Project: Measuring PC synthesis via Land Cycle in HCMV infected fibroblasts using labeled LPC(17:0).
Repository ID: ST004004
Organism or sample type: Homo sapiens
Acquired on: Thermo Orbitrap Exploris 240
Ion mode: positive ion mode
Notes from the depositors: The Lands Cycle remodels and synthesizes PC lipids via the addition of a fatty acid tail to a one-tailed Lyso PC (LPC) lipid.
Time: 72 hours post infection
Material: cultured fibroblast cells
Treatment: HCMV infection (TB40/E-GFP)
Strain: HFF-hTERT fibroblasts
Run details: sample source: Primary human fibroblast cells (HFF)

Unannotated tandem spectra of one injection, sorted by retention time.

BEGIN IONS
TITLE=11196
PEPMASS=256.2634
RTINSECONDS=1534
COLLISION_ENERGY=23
228.9610 1
256.2635 100
END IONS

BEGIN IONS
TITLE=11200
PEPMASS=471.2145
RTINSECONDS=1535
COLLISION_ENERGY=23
61.9544 14
67.9739 14
127.9812 13
156.9569 13
175.0110 14
202.0777 81
203.0837 15
352.2392 14
406.8339 13
471.2142 100
END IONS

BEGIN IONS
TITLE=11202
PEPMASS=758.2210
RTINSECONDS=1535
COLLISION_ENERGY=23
202.0777 25
221.0850 17
239.0954 20
281.0509 37
299.0617 100
355.0699 44
359.0285 45
415.0365 43
429.0885 60
503.1056 53
END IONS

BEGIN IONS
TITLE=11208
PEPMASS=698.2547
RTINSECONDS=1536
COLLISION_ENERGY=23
202.0781 100
221.0842 16
228.9638 21
369.1228 20
550.2261 18
END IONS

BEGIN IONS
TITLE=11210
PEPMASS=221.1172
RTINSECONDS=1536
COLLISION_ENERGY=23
63.9783 4
82.9750 3
90.9767 13
202.0777 20
221.1174 100
END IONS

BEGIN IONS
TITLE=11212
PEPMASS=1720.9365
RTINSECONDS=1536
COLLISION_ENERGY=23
186.9516 23
202.0777 100
207.7454 21
282.5909 21
285.1146 26
500.6307 22
531.4385 21
637.8986 23
644.8415 28
1626.5388 23
END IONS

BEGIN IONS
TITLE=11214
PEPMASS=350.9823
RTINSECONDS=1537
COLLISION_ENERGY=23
103.1403 12
109.8897 14
202.0779 100
260.1047 12
282.7628 12
282.9038 14
307.9096 13
END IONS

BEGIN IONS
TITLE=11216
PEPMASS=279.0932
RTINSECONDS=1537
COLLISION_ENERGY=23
54.9232 5
70.9903 5
84.0947 5
106.9110 5
202.0777 29
235.0267 5
247.7655 5
279.0932 100
END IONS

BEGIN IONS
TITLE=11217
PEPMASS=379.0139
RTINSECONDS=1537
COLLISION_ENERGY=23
64.0310 14
64.9497 16
89.9517 15
165.0359 18
168.8508 15
187.0779 15
202.0778 100
228.9585 17
335.0035 16
END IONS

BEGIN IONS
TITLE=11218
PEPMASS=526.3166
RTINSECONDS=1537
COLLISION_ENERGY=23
70.0002 17
70.0903 17
202.0777 100
248.8188 22
251.2358 20
357.3503 18
392.9013 17
422.0584 17
450.5212 19
END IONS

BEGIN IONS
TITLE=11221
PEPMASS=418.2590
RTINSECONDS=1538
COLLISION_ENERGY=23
52.1716 98
55.0838 90
70.1865 88
70.6906 99
95.2103 84
96.1469 100
119.2866 83
342.3658 95
END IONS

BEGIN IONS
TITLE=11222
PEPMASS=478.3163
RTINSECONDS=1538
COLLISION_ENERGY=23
62.8849 79
90.8957 71
161.0439 89
191.9510 80
333.0461 100
346.2502 73
352.4363 77
END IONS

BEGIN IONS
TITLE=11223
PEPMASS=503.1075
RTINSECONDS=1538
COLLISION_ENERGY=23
116.9478 30
166.9142 29
167.0558 37
202.0894 48
228.9573 52
228.9729 100
281.0511 55
299.0623 42
415.0365 64
495.2994 28
END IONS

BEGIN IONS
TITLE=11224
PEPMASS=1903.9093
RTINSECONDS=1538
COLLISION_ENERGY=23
150.3450 87
243.1504 89
287.7903 90
967.4190 100
1481.6411 90
END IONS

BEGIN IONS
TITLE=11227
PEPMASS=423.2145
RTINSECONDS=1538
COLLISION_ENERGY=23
56.4489 6
70.5334 6
72.2527 6
75.6176 6
91.6119 5
134.3170 6
267.7637 5
296.0590 6
312.6359 5
423.2141 100
END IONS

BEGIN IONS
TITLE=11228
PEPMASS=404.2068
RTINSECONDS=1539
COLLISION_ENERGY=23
56.3993 74
61.3387 78
62.7428 94
69.3458 70
73.5028 70
86.4661 81
228.9650 100
240.6032 77
264.6772 87
END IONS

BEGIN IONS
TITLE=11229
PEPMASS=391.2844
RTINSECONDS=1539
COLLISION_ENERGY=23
55.9869 76
71.8766 82
72.9302 90
132.8856 78
172.9512 77
187.1393 83
261.0850 95
267.2810 100
273.7308 85
347.6639 74
END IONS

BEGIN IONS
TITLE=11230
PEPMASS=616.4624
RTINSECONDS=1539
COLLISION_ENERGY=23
92.8978 71
96.0937 73
447.7485 77
465.0176 76
475.3223 92
489.9747 99
490.0231 100
597.9648 81
END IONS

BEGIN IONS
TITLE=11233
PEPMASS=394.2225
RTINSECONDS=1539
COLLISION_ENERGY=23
58.9965 100
89.0986 97
272.0854 99
END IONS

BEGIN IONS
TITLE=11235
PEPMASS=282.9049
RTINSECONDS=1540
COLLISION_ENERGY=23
57.0384 77
74.0380 76
145.0023 92
229.8481 100
271.1034 84
END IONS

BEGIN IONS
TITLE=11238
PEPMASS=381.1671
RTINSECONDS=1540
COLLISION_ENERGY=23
59.0797 6
62.0693 6
150.0622 7
274.2734 7
381.1668 100
END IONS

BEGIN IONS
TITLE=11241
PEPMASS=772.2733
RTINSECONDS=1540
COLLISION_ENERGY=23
89.1078 73
272.2355 79
359.9887 100
381.4008 69
388.9806 90
718.7615 86
727.4583 79
END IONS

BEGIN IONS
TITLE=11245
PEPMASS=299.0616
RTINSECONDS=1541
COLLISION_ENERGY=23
155.8341 44
173.1889 41
202.0895 100
207.9206 44
224.1347 54
245.8426 41
END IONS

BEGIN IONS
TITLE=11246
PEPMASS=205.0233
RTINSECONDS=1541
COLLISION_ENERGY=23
87.0289 12
88.9780 18
102.0977 11
126.9104 10
132.9894 9
205.0231 100
END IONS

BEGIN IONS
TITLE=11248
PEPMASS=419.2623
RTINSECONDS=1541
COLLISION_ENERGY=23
175.9498 73
231.2419 100
232.7313 83
254.2979 85
406.4239 81
END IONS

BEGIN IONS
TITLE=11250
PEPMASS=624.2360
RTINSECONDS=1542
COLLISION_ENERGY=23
228.9599 89
240.0567 94
256.2836 88
396.8097 73
444.3210 84
524.8379 100
END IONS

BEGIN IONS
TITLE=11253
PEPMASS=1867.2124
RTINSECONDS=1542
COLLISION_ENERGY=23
228.9661 100
231.3998 19
700.6296 23
END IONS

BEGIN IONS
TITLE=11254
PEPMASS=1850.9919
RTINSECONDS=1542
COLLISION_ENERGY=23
190.4787 50
202.0894 100
202.6496 47
278.3061 56
366.7075 54
406.2452 62
839.9421 57
897.3945 59
964.2776 52
1553.5851 62
END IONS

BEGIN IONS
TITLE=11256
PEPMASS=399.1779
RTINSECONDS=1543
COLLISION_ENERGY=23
66.2182 2
71.3036 2
74.3340 2
74.5790 2
112.2653 2
173.4862 2
291.1131 2
313.7344 2
322.5322 2
399.1777 100
END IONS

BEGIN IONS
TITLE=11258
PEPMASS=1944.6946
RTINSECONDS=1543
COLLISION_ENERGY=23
160.6335 40
166.6623 40
197.5487 44
221.9098 40
228.9582 100
228.9728 69
614.8892 44
622.2628 43
837.5676 50
END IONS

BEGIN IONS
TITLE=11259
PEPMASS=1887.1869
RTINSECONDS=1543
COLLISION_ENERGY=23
202.0894 43
228.9625 100
253.9982 30
339.2148 30
476.4385 29
1244.3826 30
1420.6821 33
1503.1964 31
END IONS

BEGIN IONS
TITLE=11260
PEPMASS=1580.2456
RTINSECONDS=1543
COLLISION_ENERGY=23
180.0620 95
180.8925 88
185.5701 93
198.8829 92
297.4345 100
322.8027 90
332.7651 93
350.7155 86
398.9936 88
429.5045 88
END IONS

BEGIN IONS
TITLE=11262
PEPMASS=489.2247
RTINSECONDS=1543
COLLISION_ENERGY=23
96.1112 4
137.9388 4
228.9734 7
378.7505 4
489.2256 100
END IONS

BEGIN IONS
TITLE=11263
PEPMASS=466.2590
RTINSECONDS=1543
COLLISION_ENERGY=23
65.4550 86
79.1410 82
102.2894 83
109.7105 88
109.7153 88
139.4561 94
246.2455 85
265.9861 94
302.6031 100
303.4961 90
END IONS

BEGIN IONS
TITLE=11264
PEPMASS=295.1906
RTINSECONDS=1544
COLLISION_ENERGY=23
51.5607 100
54.1641 83
57.7737 92
59.1437 92
75.7601 86
77.3368 95
87.6384 84
99.9469 97
118.6889 84
167.5219 89
END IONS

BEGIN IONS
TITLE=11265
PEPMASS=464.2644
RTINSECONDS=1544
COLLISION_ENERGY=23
55.1985 83
56.5345 84
64.5217 80
74.6641 94
79.2306 90
80.5215 79
80.5320 91
82.5003 100
108.2492 85
164.6918 93
END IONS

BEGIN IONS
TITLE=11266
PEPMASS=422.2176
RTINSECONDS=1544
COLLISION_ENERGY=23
88.9782 87
143.9963 100
174.0940 93
254.8479 86
374.1465 93
END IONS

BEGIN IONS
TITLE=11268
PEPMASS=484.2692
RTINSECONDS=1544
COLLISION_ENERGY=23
56.4198 38
62.8561 32
68.7884 28
85.7165 29
97.6564 27
154.4304 29
202.0896 55
307.5071 29
484.2754 100
END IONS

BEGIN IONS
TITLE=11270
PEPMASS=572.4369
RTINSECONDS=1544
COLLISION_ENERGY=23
88.9782 34
228.9688 100
283.0943 30
408.9910 33
END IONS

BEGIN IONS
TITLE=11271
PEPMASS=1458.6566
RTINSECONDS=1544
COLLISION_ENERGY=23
202.0894 86
228.9600 97
228.9743 100
475.5409 47
816.6354 52
898.9764 49
965.1675 66
1219.0162 65
1374.1815 56
END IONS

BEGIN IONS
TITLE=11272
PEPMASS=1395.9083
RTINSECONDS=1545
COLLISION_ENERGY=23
382.0002 83
1172.5947 100
END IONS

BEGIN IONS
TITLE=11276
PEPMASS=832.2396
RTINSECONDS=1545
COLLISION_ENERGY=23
188.1040 10
221.0848 15
239.0952 15
281.0516 14
299.0621 18
354.7173 11
355.0695 100
415.0391 11
429.0906 15
754.5750 11
END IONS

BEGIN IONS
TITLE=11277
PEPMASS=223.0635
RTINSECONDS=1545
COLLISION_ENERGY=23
64.9384 18
111.8509 20
119.0984 19
202.0895 40
220.1250 23
223.0638 100
END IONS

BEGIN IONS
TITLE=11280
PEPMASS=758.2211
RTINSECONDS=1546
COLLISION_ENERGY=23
221.0844 18
239.0950 14
281.0509 35
299.0613 100
341.0179 13
355.0697 40
359.0288 36
415.0372 39
429.0880 52
503.1060 60
END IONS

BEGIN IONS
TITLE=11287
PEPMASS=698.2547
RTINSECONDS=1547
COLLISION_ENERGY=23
109.9964 73
120.9514 76
121.9652 100
144.8427 81
258.0916 78
284.1352 81
314.8463 77
363.1813 85
369.1241 92
684.1768 87
END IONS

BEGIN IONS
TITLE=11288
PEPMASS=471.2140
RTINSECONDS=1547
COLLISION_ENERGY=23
50.9919 12
126.1259 13
152.0395 13
202.0896 25
228.9659 56
342.2592 13
366.3622 14
420.7754 12
471.2141 100
END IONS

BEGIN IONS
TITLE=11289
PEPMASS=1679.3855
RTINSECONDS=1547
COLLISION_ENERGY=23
263.0583 94
291.9586 88
370.0844 94
421.9094 92
478.8522 100
569.3975 96
END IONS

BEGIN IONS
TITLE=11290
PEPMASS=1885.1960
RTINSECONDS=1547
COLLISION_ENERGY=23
162.7232 61
200.4787 56
202.0895 100
220.7723 60
242.2847 55
346.5348 55
767.0643 57
796.8942 58
1241.6705 53
1633.7784 67
END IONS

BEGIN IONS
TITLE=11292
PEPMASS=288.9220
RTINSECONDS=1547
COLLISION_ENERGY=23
130.9407 46
202.0894 100
205.1390 60
220.9339 55
END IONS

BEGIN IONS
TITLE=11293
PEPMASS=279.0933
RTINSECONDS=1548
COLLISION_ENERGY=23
120.8410 4
123.0518 5
127.8746 5
183.0923 5
267.2309 4
269.1922 5
279.0930 100
END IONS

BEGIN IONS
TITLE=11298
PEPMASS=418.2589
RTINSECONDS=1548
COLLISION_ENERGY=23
54.5725 81
56.2643 84
62.1505 100
67.4229 78
161.1456 76
244.4280 87
END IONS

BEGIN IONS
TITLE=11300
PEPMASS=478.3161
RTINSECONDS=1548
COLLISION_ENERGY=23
84.8808 81
88.9779 100
159.1552 97
241.2133 90
398.0646 92
END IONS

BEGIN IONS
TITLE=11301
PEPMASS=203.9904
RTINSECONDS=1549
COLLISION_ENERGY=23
121.1221 18
192.1763 20
203.9908 100
END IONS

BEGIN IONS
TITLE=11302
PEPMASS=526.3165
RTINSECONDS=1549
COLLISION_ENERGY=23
61.4540 100
82.4130 88
108.5855 91
163.0601 88
234.1189 93
277.6022 85
504.0569 83
END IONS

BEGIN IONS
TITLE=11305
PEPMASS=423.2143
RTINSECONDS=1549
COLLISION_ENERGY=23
72.9136 5
80.0665 7
81.0864 7
202.0896 12
423.2145 100
END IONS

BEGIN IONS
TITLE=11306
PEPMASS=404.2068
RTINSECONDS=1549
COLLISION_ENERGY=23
56.1017 90
61.3952 80
69.1305 100
88.0994 85
91.7393 92
96.5358 83
108.7339 85
124.0192 87
126.4583 88
END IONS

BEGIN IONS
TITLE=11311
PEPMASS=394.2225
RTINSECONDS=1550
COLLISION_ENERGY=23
50.0555 88
63.0742 90
65.5804 79
66.7198 83
77.4643 97
85.8515 83
116.2569 84
299.4803 87
310.9605 100
END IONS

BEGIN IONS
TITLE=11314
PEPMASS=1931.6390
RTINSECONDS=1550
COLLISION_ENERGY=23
159.5836 16
179.3700 18
202.0780 100
233.8501 18
318.2339 20
1838.7196 18
END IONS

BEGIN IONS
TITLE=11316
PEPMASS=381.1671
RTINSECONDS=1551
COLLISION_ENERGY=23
157.8969 6
202.0778 32
228.9664 6
299.2071 8
381.1676 100
END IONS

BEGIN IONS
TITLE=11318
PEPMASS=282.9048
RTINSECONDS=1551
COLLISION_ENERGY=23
102.1308 16
134.9564 15
170.8917 17
202.0779 100
206.8820 16
228.9701 69
END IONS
